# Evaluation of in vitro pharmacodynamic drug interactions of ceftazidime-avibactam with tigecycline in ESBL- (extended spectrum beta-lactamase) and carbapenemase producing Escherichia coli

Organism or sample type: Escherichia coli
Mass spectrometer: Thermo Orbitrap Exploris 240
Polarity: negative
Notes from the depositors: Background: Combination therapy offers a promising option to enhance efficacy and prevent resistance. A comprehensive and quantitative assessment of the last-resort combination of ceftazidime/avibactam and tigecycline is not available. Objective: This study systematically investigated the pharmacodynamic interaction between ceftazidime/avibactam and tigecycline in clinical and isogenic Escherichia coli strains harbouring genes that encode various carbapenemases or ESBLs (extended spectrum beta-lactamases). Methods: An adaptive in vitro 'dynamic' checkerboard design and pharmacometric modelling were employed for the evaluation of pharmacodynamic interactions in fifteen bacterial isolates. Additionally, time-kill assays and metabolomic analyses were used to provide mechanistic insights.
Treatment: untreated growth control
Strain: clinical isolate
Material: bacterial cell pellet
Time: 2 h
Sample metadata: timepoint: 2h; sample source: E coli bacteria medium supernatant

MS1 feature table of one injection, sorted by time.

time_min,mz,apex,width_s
10.85,61.0181,1.9e6,4
10.87,83.0251,3.4e5,5
10.87,231.0987,9.1e4,8
10.88,155.0019,4.2e5,11
10.89,131.0351,3.4e5,9
10.91,61.0181,2.0e6,6
10.92,146.9661,2.1e6,6
10.92,410.5641,2.4e5,7
10.94,179.0383,1.4e5,39
10.96,245.1143,1.3e6,6
10.96,131.0351,3.6e5,6
10.96,310.1022,9.3e4,8
10.97,288.1202,7.6e5,7
10.98,61.0183,2.0e6,2
10.99,116.9286,4.2e5,5
11.00,134.8948,5.2e5,13
11.01,249.0552,6.9e5,6
11.01,83.0251,3.3e5,4
11.02,131.0351,3.6e5,22
11.02,132.8680,2.6e5,38
11.02,271.0371,1.1e5,7
11.03,276.0232,3.3e5,80
11.05,61.0182,1.9e6,3
11.10,116.9286,4.2e5,7
11.10,83.0251,3.4e5,4
11.10,278.0186,1.3e5,82
11.12,127.0014,3.0e5,52
11.16,313.9311,7.0e4,32
11.17,116.9287,4.8e5,3
11.19,272.8833,1.5e5,24
11.20,268.0861,2.5e5,6
11.20,208.9347,1.6e5,74
11.20,448.0177,7.1e4,13
11.21,410.0620,1.2e5,12
11.25,155.0019,4.9e5,7
11.25,83.0251,4.8e5,21
11.25,106.0412,3.7e5,3
11.25,657.1240,1.3e5,8
11.25,288.0662,1.2e5,6
11.25,91.0302,1.1e5,103
11.25,679.1055,8.3e4,8
11.25,651.1161,7.8e4,7
11.25,109.0408,7.8e4,17
11.26,406.0023,5.4e5,5
11.26,653.1390,3.8e5,6
11.26,307.0745,3.8e5,6
11.26,272.0889,3.6e5,6
11.26,613.1598,3.6e5,5
11.26,344.0327,3.6e5,9
11.26,635.1419,3.2e5,6
11.26,65.0146,1.9e5,62
11.26,76.5199,1.0e5,6
11.26,347.0530,9.6e4,5
11.26,325.9911,8.3e4,4
11.27,328.0586,1.2e6,11
11.27,245.1143,3.6e5,6
11.27,89.0245,3.4e5,19
11.27,675.1209,1.4e5,7
11.27,350.0407,9.1e4,11
11.27,187.0249,8.5e4,4
11.28,428.0592,2.2e5,9
11.28,444.0331,7.0e4,9
11.29,366.0147,7.0e4,12
11.30,141.0194,1.0e5,3
11.31,179.0382,1.6e5,13
11.33,123.9022,1.7e5,156
11.33,110.9854,1.2e5,9
11.34,167.8777,7.9e5,5
11.34,169.8773,7.6e5,5
11.34,158.9119,3.4e5,4
11.34,160.9116,3.1e5,4
11.34,169.8748,2.7e5,5
11.34,171.8744,2.3e5,6
11.34,208.9347,1.7e5,8
11.34,272.8833,1.5e5,7
11.34,313.9311,7.1e4,7
11.35,155.0019,5.1e5,7
11.35,116.9286,5.1e5,12
11.35,60.0191,9.3e4,8
11.35,235.9537,8.4e4,8
11.36,146.9661,1.1e6,5
11.36,245.0600,9.5e4,6
11.38,61.0182,2.0e6,4
11.43,61.0181,2.1e6,5
11.43,179.0383,1.3e5,5
11.43,760.0782,7.4e4,7
11.43,684.0835,7.1e4,6
11.44,662.6030,3.3e5,4
11.45,73.5676,2.7e5,5
11.45,744.1046,2.0e5,6
11.45,406.0023,1.4e5,6
11.46,158.9392,4.0e5,60
11.46,177.0406,9.0e4,6
11.47,61.0181,2.1e6,6
11.47,73.0295,4.4e5,38
11.47,179.0382,1.5e5,12
11.47,306.0403,1.2e5,7
11.47,809.1544,1.1e5,6
11.48,133.0144,3.6e5,17
11.48,100.9337,1.4e5,12
11.48,814.1711,1.2e5,7
11.48,151.0582,8.8e4,7
11.48,836.1529,7.7e4,6
11.49,403.5562,1.1e6,7
11.49,89.0245,3.5e5,15
11.49,217.0831,1.2e5,6
11.49,228.0489,7.5e4,7
11.49,831.1362,7.3e4,6
11.50,133.0522,9.4e5,6
11.50,128.0354,4.7e5,6
11.50,173.0446,2.9e5,5
11.50,168.0279,2.4e5,7
11.50,201.9814,1.2e5,7
11.50,233.0658,1.1e5,8
11.50,165.9602,8.9e4,6
11.50,133.9919,7.8e4,21
11.50,227.9607,7.6e4,7
11.51,150.0594,8.9e5,4
11.51,187.9843,8.8e5,7
11.51,250.9880,8.6e5,7
11.51,245.9712,6.9e5,7
11.51,320.0978,6.8e5,4
11.51,183.9708,6.7e5,7
11.51,106.0696,5.3e5,5
11.51,325.1147,4.0e5,5
11.51,315.0812,2.8e5,5
11.51,102.0561,2.8e5,6
11.51,191.0199,2.6e5,8
11.51,336.0719,1.9e5,5
11.51,205.9948,1.5e5,7
11.51,152.0598,1.4e5,6
11.51,251.9882,1.2e5,6
11.51,341.0887,1.0e5,4
11.51,232.9775,1.0e5,7
11.51,184.9710,9.1e4,6
11.51,380.0360,8.9e4,4
11.51,188.9844,8.9e4,6
11.51,205.0354,7.5e4,13
11.52,342.0800,2.3e5,4
11.52,358.0540,1.5e5,5
11.52,169.9737,1.3e5,7
11.52,347.0968,1.3e5,4
11.52,218.9423,1.2e5,9
11.52,337.0632,8.6e4,4
11.52,364.0620,7.6e4,4
11.52,363.0709,7.5e4,5
11.53,98.0248,1.1e5,15
11.54,245.1143,1.9e5,9
11.54,236.0403,1.8e5,11
11.54,475.2345,1.6e5,6
11.54,231.0235,1.3e5,11
11.55,132.0303,5.1e5,3
11.55,310.0956,2.0e5,5
11.55,305.0789,1.8e5,5
11.55,181.0507,1.0e5,7
11.55,102.0382,9.9e4,12
11.55,176.8435,9.5e4,39
11.56,163.0402,3.0e5,6
11.56,91.0553,9.3e4,6
11.57,260.0076,7.0e4,11
11.58,61.0181,2.1e6,6
11.58,180.9909,1.3e5,8
11.58,304.9791,9.2e4,24
11.58,161.9137,7.6e4,14
11.59,132.0303,7.9e5,3
11.59,135.0404,3.1e5,8
11.59,91.0505,2.8e5,8
11.59,311.0506,1.2e5,7
11.59,145.9826,1.2e5,6
11.61,295.0765,6.5e5,7
11.61,235.9690,2.8e5,6
11.61,237.9529,1.0e5,21
11.61,218.0468,9.9e4,9
11.61,271.0936,8.6e4,8
11.61,127.9721,7.2e4,6
11.62,236.9529,6.0e5,23
11.62,165.0194,3.7e5,37
11.62,291.0632,1.0e5,6
11.62,317.0585,8.1e4,7
11.63,136.8918,7.0e5,21
11.63,195.9059,3.5e5,18
11.63,119.0171,2.7e5,125
11.63,192.9115,1.2e5,17
11.63,178.8431,8.8e4,39
11.63,103.0038,8.6e4,26
11.64,221.0213,5.3e5,11
11.64,146.9660,2.9e5,4
11.64,274.1045,1.1e5,7
11.64,132.9003,1.1e5,22
11.65,61.0181,2.0e6,4
11.65,240.0287,9.7e4,12
11.66,155.0019,5.1e5,8
11.66,137.8919,7.3e4,15
11.67,251.9846,1.4e5,14
11.67,121.0296,1.2e5,95
11.69,146.9661,5.7e5,3
11.69,89.0244,3.1e5,3
11.69,179.0383,1.5e5,24
11.71,83.0251,3.6e5,6
11.73,61.0181,2.0e6,4
11.73,323.0288,1.7e6,6
11.73,231.0987,9.6e5,6
11.73,243.0623,1.1e5,7
11.74,239.0674,9.4e4,7
11.74,326.0917,8.9e4,9
11.75,279.0599,8.7e4,6
11.76,116.9286,6.6e5,6
11.76,155.0019,5.1e5,4
11.76,156.9910,4.8e5,33
11.76,136.8920,3.4e5,3
11.76,89.0245,3.1e5,6
11.77,210.9317,8.5e4,16
11.78,61.0181,2.0e6,6
11.78,117.0194,3.4e5,5
11.78,196.9944,7.3e4,14
11.81,188.0566,1.9e5,9
11.81,245.0600,7.8e4,14
11.82,117.0194,1.6e6,2
11.82,146.9661,1.6e6,6
11.82,73.0295,6.7e5,8
11.83,250.9816,9.6e4,19
11.89,174.0409,1.8e6,6
11.89,145.0507,1.0e5,9
11.90,61.0181,2.1e6,7
11.90,89.0245,3.3e5,21
11.91,117.0166,3.1e5,4
11.93,117.0363,2.5e5,3
11.93,236.9783,7.9e4,13
11.95,61.0181,2.0e6,2
11.95,106.0411,1.4e5,2
11.95,276.0523,8.0e4,8
11.96,214.9875,7.3e4,9
11.97,300.9918,2.0e5,7
11.97,199.0099,7.0e4,7
11.98,316.9657,1.9e5,8
11.98,217.9448,1.3e5,7
11.98,434.9926,7.9e4,6
11.99,257.0279,1.4e6,6
11.99,201.9970,1.3e6,8
11.99,216.9446,8.8e5,7
11.99,273.0018,3.3e5,6
11.99,199.0225,1.9e5,7
11.99,294.9838,1.3e5,7
11.99,397.0370,1.3e5,5
11.99,456.9743,7.8e4,6
11.99,171.0065,7.5e4,6
12.00,99.0088,1.5e6,7
12.00,279.0098,2.3e5,7
12.00,413.0107,1.0e5,6
12.00,174.9781,9.1e4,8
12.02,117.0021,2.1e5,4
12.03,65.0146,2.3e5,33
12.03,221.0044,1.1e5,4
12.04,146.9660,1.5e6,8
12.04,401.0161,1.8e5,8
12.04,229.0119,1.3e5,6
12.05,155.0019,5.2e5,16
12.05,117.0372,1.1e5,3
12.06,61.0181,1.9e6,4
12.08,61.0181,1.9e6,3
12.08,145.0143,4.1e5,5
12.09,101.0245,1.8e5,6
12.09,644.0298,7.7e4,6
12.11,606.0741,1.1e6,5
12.11,116.9287,4.8e5,11
12.11,628.0558,2.2e5,5
12.11,302.5336,1.4e5,5
12.12,61.0181,2.0e6,4
12.12,158.9392,2.0e5,28
12.14,117.0194,2.1e6,4
12.17,146.9661,1.7e6,3
12.17,131.0351,2.1e5,14
12.19,306.0499,1.8e5,7
12.19,243.0988,9.2e4,5
12.20,119.9471,1.0e5,22
12.22,61.9890,1.8e5,3
12.22,60.0181,8.7e4,4
12.23,172.9581,2.7e5,24
12.23,116.9726,8.2e4,22
12.25,155.0019,5.3e5,3
12.27,89.0245,3.2e5,4
12.27,196.9945,1.1e5,23
12.32,155.0019,5.5e5,8
12.32,116.9286,4.4e5,11
12.32,156.9911,4.2e5,4
12.32,136.8634,7.3e4,19
12.35,132.8680,2.4e5,21
12.36,83.0251,3.8e5,6
12.36,393.5421,2.8e5,9
12.36,562.0481,2.2e5,5
12.37,61.0181,2.0e6,21
12.37,383.0527,1.0e6,8
12.37,208.9347,2.4e5,24
12.37,766.1072,1.8e5,11
12.37,134.8650,1.3e5,25
12.37,383.5484,1.3e5,6
12.37,606.0742,1.0e5,5
12.37,788.0893,7.7e4,7
12.38,250.9817,1.5e5,24
12.38,401.5290,1.1e5,7
12.38,229.0831,1.0e5,6
12.38,295.1025,9.4e4,5
12.38,232.9248,8.2e4,24
12.39,273.1205,1.0e6,6
12.39,255.1100,2.2e5,6
12.39,179.0383,1.7e5,53
12.39,278.0006,1.3e5,24
12.40,210.9318,8.8e4,24
12.41,286.9120,9.3e4,25
12.42,96.9696,1.3e6,2
12.42,235.9537,1.4e5,9
12.42,313.9311,1.3e5,26
12.42,247.0936,7.6e4,4
12.43,147.0300,3.9e5,8
12.43,78.9591,3.8e5,2
12.44,272.8832,5.8e5,4
12.44,191.0198,5.8e5,2
12.44,195.9059,4.0e5,4
12.44,192.9115,1.3e5,4
12.44,273.8831,9.9e4,7
12.44,160.0253,8.0e4,3
12.45,352.8616,8.1e4,14
12.46,194.9465,1.6e6,2
12.46,176.9360,1.4e6,2
12.46,133.9918,9.7e4,22
12.47,274.8723,3.1e5,8
12.47,434.8645,1.2e5,13
12.47,214.9691,7.5e4,11
12.48,216.9285,3.5e5,13
12.48,254.9133,3.3e5,8
12.48,231.0623,1.5e5,6
12.49,197.8951,9.7e5,7
12.49,178.8844,8.9e5,6
12.49,73.0295,4.8e5,6
12.49,292.9235,4.7e5,6
12.49,83.0251,4.6e5,23
12.49,194.9006,4.1e5,7
12.49,314.9055,4.0e5,11
12.49,106.0411,3.4e5,2
12.49,412.8827,3.0e5,9
12.49,65.0146,2.5e5,39
12.49,182.9970,1.9e5,10
12.49,330.8795,1.5e5,11
12.49,236.9028,1.2e5,7
12.49,278.9496,1.1e5,6
12.49,179.8846,9.1e4,7
12.49,314.8802,9.1e4,8
12.50,78.9591,1.7e6,10
12.50,213.0882,2.3e5,5
12.50,178.9728,2.1e5,16
12.50,329.0757,9.9e4,6
12.50,158.9255,9.9e4,6
12.50,334.8799,9.6e4,6
12.50,198.9834,7.5e4,13
12.51,174.9470,6.4e5,13
12.51,231.0986,4.1e5,5
12.51,232.9024,1.3e5,13
12.51,428.8565,1.2e5,9
12.51,229.0119,8.7e4,8
12.51,548.8153,7.5e4,11
12.52,61.0181,2.0e6,4
12.52,191.0199,8.0e5,6
12.52,198.9180,1.4e5,12
12.52,184.9858,1.4e5,8
12.52,450.8384,8.3e4,14
12.53,152.9864,2.4e5,7
12.53,207.9922,9.1e4,8
12.53,532.8410,9.1e4,11
12.56,61.0181,2.0e6,2
12.56,166.9752,9.9e4,5
12.57,136.0438,1.8e5,8
12.57,234.9138,7.3e4,12
12.58,61.0181,2.0e6,5
12.58,191.0199,1.1e6,8
12.58,152.9864,3.5e5,4
12.60,336.8876,1.1e5,14
12.61,61.0183,1.9e6,3
12.64,313.9311,1.2e5,6
12.64,235.9537,1.2e5,6
12.65,146.9661,1.2e5,5
12.66,73.0295,4.6e5,7
12.67,62.7836,2.2e5,2
12.67,106.0412,1.5e5,2
12.69,62.7837,6.1e5,4
12.69,545.9809,9.8e4,10
12.69,523.9994,7.2e4,7
12.70,191.0199,7.7e5,4
12.70,133.0144,6.6e5,11
12.70,448.0045,1.6e5,9
12.71,155.0019,5.8e5,14
12.71,73.0295,4.9e5,21
12.71,587.0296,4.9e5,5
12.71,685.0062,2.0e5,6
12.71,603.0034,1.9e5,6
12.71,205.0354,1.8e5,18
12.71,706.9882,7.5e4,6
12.71,700.9803,7.5e4,6
12.72,463.9783,7.2e4,9
12.74,133.0143,5.8e5,3
12.74,217.0831,1.5e5,5
